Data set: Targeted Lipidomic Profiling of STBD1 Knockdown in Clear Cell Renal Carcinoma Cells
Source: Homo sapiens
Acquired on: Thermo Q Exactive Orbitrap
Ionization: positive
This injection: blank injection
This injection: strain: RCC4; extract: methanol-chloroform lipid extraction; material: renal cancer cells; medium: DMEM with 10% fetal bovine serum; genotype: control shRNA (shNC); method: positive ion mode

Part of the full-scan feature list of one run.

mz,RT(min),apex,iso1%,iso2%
502.3746,6.46,2.1e4,-,-
294.9388,6.46,1.9e4,-,-
519.3684,6.49,2.3e5,31,-
425.1976,6.49,5.8e4,-,-
800.5806,6.49,5.6e4,49,-
237.1847,6.49,5.4e4,-,-
440.2171,6.49,4.1e4,-,-
356.9096,6.49,3.9e4,-,-
285.2422,6.49,3.9e4,-,-
264.1956,6.49,3.7e4,-,-
418.8801,6.49,3.1e4,-,-
571.4616,6.49,2.6e4,-,-
306.8521,6.49,2.5e4,-,-
305.9118,6.49,2.2e4,-,-
399.3083,6.49,2.2e4,-,-
257.1743,6.49,2.1e4,-,-
310.2356,6.49,2.1e4,-,-
399.3469,6.49,2.0e4,-,-
272.2583,6.49,2.0e4,-,-
292.2269,6.49,1.9e4,-,-
803.5999,6.49,1.9e4,-,-
280.2635,6.49,1.8e4,-,-
273.1848,6.49,1.8e4,-,-
208.1695,6.49,1.8e4,-,-
684.4832,6.51,4.4e5,47,17
385.2736,6.51,2.2e5,25,-
578.5119,6.51,1.3e5,31,-
413.2665,6.51,9.5e4,22,-
385.2940,6.51,9.4e4,-,-
696.4831,6.51,8.5e4,-,-
498.4881,6.51,7.6e4,-,-
533.3476,6.51,6.4e4,-,-
216.9227,6.51,6.4e4,-,-
424.3632,6.51,4.6e4,-,-
362.9264,6.51,4.2e4,-,-
314.2770,6.51,3.4e4,-,-
702.5075,6.51,3.1e4,-,-
628.5003,6.51,2.8e4,-,-
817.4991,6.51,2.6e4,-,-
239.2001,6.51,2.6e4,-,-
623.5043,6.51,2.5e4,-,-
243.1590,6.51,2.4e4,-,-
206.1904,6.51,2.4e4,-,-
237.1483,6.51,2.2e4,-,-
513.5067,6.51,2.2e4,-,-
244.8704,6.51,2.1e4,-,-
344.2279,6.51,2.0e4,-,-
498.9015,6.51,2.0e4,-,-
328.2481,6.51,2.0e4,-,-
410.8565,6.51,2.0e4,-,-
202.1074,6.51,1.8e4,-,-
492.3239,6.54,3.4e5,33,-
339.2894,6.54,2.9e5,23,-
821.5328,6.54,1.0e5,52,-
562.4022,6.54,8.0e4,-,-
219.1377,6.54,2.2e4,-,-
380.3370,6.54,1.9e4,-,-
225.1846,6.54,1.9e4,-,-
644.4950,6.54,1.9e4,-,-
421.3291,6.54,1.8e4,-,-
618.4648,6.57,3.7e5,50,-
1356.8024,6.57,2.9e5,76,32
553.3418,6.57,1.5e5,-,-
1378.7847,6.57,1.5e5,82,-
576.4185,6.57,1.4e5,36,-
843.5152,6.57,1.1e5,43,-
575.3976,6.57,8.7e4,-,-
419.2343,6.57,8.3e4,-,-
497.2791,6.57,8.2e4,-,-
535.3552,6.57,7.6e4,-,-
865.4968,6.57,7.5e4,59,-
590.4343,6.57,7.5e4,-,-
604.4493,6.57,6.6e4,-,-
1401.7700,6.57,3.8e4,-,-
589.4136,6.57,3.7e4,-,-
777.5071,6.57,2.4e4,-,-
838.5597,6.59,1.0e5,-,-
414.4309,6.65,6.9e4,-,-
582.5467,6.65,1.9e4,-,-
1153.7228,6.68,1.7e5,75,25
1175.7045,6.68,1.1e5,63,24
1197.6864,6.68,6.1e4,60,26
700.5733,6.68,4.6e4,43,-
682.5626,6.68,4.5e4,39,-
520.5097,6.68,4.4e4,37,-
1135.7117,6.68,2.3e4,-,-
608.4662,6.71,4.9e4,34,-
311.2580,6.73,3.8e4,-,-
581.3741,6.73,1.9e4,-,-
803.5234,6.76,5.8e4,43,-
412.4155,6.76,1.8e4,-,-
442.3546,6.79,2.8e5,26,-
600.5572,6.79,1.1e5,44,-
429.3735,6.79,2.8e4,-,-
449.3610,6.79,2.6e4,-,-
785.5129,6.79,2.4e4,49,-
622.5393,6.82,6.3e4,40,-
623.5046,6.82,2.2e4,-,-
675.5445,6.84,4.4e5,42,10
697.5265,6.84,8.5e4,37,-
